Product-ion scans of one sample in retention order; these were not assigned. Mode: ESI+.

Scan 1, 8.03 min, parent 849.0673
129.9824 15 | 158.9610 19 | 226.9533 59 | 229.0077 13 | 265.9637 22 | 304.9725 13 | 336.8193 15 | 362.9272 12 | 363.9363 17 | 366.8478 12
430.9215 15 | 440.9476 12 | 442.8710 14 | 466.9386 12 | 469.9279 16 | 531.5118 12 | 593.4355 11 | 780.5928 12 | 807.9971 14 | 813.1130 12
814.5664 90 | 815.0757 92 | 815.1936 11 | 815.5781 100 | 816.0734 16 | 817.5245 12 | 846.1234 12 | 847.1069 12

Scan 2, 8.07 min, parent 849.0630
92.1091 11 | 216.9191 9 | 221.9618 11 | 222.2581 12 | 226.9552 28 | 257.0370 12 | 400.8975 11 | 401.9349 13 | 469.9218 11 | 489.1275 10
498.8945 11 | 537.3931 10 | 562.4679 10 | 647.9053 11 | 779.5667 12 | 781.9058 10 | 808.0218 13 | 808.1155 17 | 814.5735 100 | 815.0709 68
815.2093 10 | 815.5742 65 | 816.0870 14 | 823.5408 10 | 828.7932 10 | 846.5967 13 | 846.6318 12 | 846.6775 11

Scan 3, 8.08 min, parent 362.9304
57.9136 42 | 90.9818 46 | 93.9098 36 | 105.0350 44 | 135.0886 42 | 153.0418 35 | 155.1646 35 | 158.9642 100 | 160.9717 36 | 178.1509 54
182.0924 39 | 182.9709 44 | 193.0828 52 | 219.1240 37 | 226.9519 50 | 249.1573 39 | 256.2216 37 | 260.1514 37 | 273.6971 37 | 287.8025 32
305.0862 37 | 305.1775 50 | 305.2495 36 | 317.1749 31 | 325.2112 32 | 343.1369 31 | 361.2025 34 | 361.2487 81

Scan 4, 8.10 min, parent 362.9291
90.9744 21 | 106.0052 16 | 111.9391 17 | 129.9816 14 | 150.0310 14 | 158.9675 100 | 163.0698 18 | 166.8212 14 | 167.0755 19 | 183.1322 22
221.1329 23 | 226.9553 91 | 227.0263 25 | 227.9557 15 | 243.1301 19 | 292.2960 15 | 299.1999 13 | 303.1995 19 | 317.1964 16 | 318.7281 14
324.2256 13 | 346.2524 14 | 348.1866 18 | 349.2522 12 | 351.3400 14 | 360.1986 25 | 360.2589 12 | 361.2315 13

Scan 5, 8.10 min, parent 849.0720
226.9498 14 | 294.9400 8 | 306.8947 9 | 337.1226 9 | 362.9315 15 | 366.2049 8 | 371.1682 8 | 429.3741 8 | 430.9213 11 | 441.3230 8
442.8903 8 | 456.8284 11 | 575.8760 8 | 615.7249 8 | 702.8500 8 | 735.7626 8 | 762.7964 8 | 778.3896 8 | 814.5676 100 | 814.9905 8
815.0757 82 | 815.5715 54 | 816.0740 29 | 817.0844 12 | 822.4107 9 | 832.9193 10 | 845.5402 9 | 849.0593 8

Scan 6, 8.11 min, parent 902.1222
137.0973 33 | 158.9637 31 | 197.9706 31 | 211.1042 30 | 226.9519 56 | 250.1436 36 | 265.1072 30 | 265.9566 36 | 270.9715 29 | 292.9321 29
362.9243 51 | 401.9370 37 | 430.9194 74 | 431.9143 35 | 498.9007 41 | 594.9193 31 | 606.8511 35 | 620.4310 34 | 626.8317 34 | 633.1600 41
815.5740 36 | 867.6251 44 | 882.9379 35 | 897.6695 34 | 898.6899 37 | 899.2728 30 | 899.6632 45 | 902.1324 100

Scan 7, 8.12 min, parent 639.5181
130.9242 15 | 135.0010 15 | 175.9681 12 | 191.0326 12 | 197.9763 12 | 198.9483 10 | 211.1008 10 | 217.0743 9 | 217.1212 15 | 226.9446 12
227.9531 9 | 283.2633 10 | 301.2156 12 | 309.0409 9 | 324.9423 12 | 329.2220 9 | 339.1009 9 | 355.2458 10 | 365.1336 9 | 383.2986 10
387.2718 14 | 392.8601 9 | 435.2368 10 | 441.3228 10 | 569.2838 9 | 572.4336 11 | 614.3938 12 | 639.5213 100

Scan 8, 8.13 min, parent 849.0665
200.9530 7 | 228.9660 9 | 243.9420 7 | 252.8936 7 | 265.9618 10 | 272.7013 7 | 301.0810 7 | 304.9727 21 | 309.1356 7 | 336.9257 9
339.2217 8 | 351.2359 10 | 367.0694 7 | 372.9634 7 | 469.9320 8 | 537.3925 10 | 808.0163 11 | 814.5727 100 | 815.0720 70 | 815.5731 37
815.8212 7 | 816.0621 22 | 816.1517 7 | 822.8846 7 | 826.0705 7 | 846.0843 7 | 846.1325 10 | 846.6290 9

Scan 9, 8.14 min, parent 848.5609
158.9603 9 | 162.0910 7 | 226.9530 14 | 243.9554 8 | 265.9581 11 | 336.9289 7 | 424.8699 7 | 430.9139 12 | 548.4179 8 | 569.3400 7
580.8605 8 | 589.4703 7 | 647.9146 8 | 737.3055 8 | 755.3672 8 | 782.6388 8 | 808.0016 12 | 812.1893 7 | 814.5734 100 | 814.8861 9
815.0670 74 | 815.4453 8 | 815.5724 36 | 816.0019 9 | 816.0750 11 | 825.8751 7 | 846.1179 9 | 848.5566 7

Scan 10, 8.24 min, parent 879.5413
101.8619 8 | 110.0495 9 | 161.1381 8 | 226.9515 18 | 243.0960 11 | 253.7226 7 | 265.9588 15 | 281.2452 8 | 284.6870 8 | 285.0495 8
324.3222 10 | 359.7948 7 | 362.9326 11 | 363.2125 11 | 365.1361 100 | 366.1388 45 | 367.1355 7 | 430.9162 21 | 537.3928 40 | 537.4700 8
538.3964 14 | 539.4056 8 | 699.9693 7 | 812.9380 8 | 814.5480 8 | 814.5897 12 | 815.1040 8 | 815.5788 8

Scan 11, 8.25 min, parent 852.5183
47.0015 7 | 139.1069 7 | 158.9660 13 | 226.9507 19 | 243.2448 6 | 267.9652 8 | 324.7915 8 | 333.9567 6 | 335.1783 11 | 336.1886 6
337.1050 100 | 338.1104 33 | 339.1116 14 | 430.9123 9 | 447.9147 7 | 537.3970 64 | 537.4440 11 | 538.3907 20 | 785.6181 7 | 814.5616 12
815.0737 56 | 815.5718 22 | 816.0352 11 | 816.0825 8 | 816.5687 9 | 828.2316 7 | 850.0919 7 | 850.2821 6

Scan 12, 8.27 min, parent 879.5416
129.9878 11 | 158.9630 7 | 184.8855 4 | 191.1013 5 | 217.1270 4 | 226.9544 14 | 227.9574 5 | 243.1089 5 | 251.1448 5 | 265.9622 11
271.9957 4 | 358.2278 4 | 365.1370 100 | 365.2216 5 | 366.1404 27 | 367.1405 10 | 381.2264 5 | 408.2524 5 | 427.9006 4 | 445.3545 6
537.3918 26 | 538.3959 7 | 597.4175 4 | 718.4769 5 | 759.6862 4 | 814.5582 4 | 816.0654 5 | 877.1183 6

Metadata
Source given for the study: Homo sapiens
Instrument: maXis
Study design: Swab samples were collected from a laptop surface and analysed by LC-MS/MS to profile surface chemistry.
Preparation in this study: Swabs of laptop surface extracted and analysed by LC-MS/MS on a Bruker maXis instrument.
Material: laptop surface swab
Reinjection: yes
Setting: laptop surface
Title: laptop v3
Keywords: Laptop
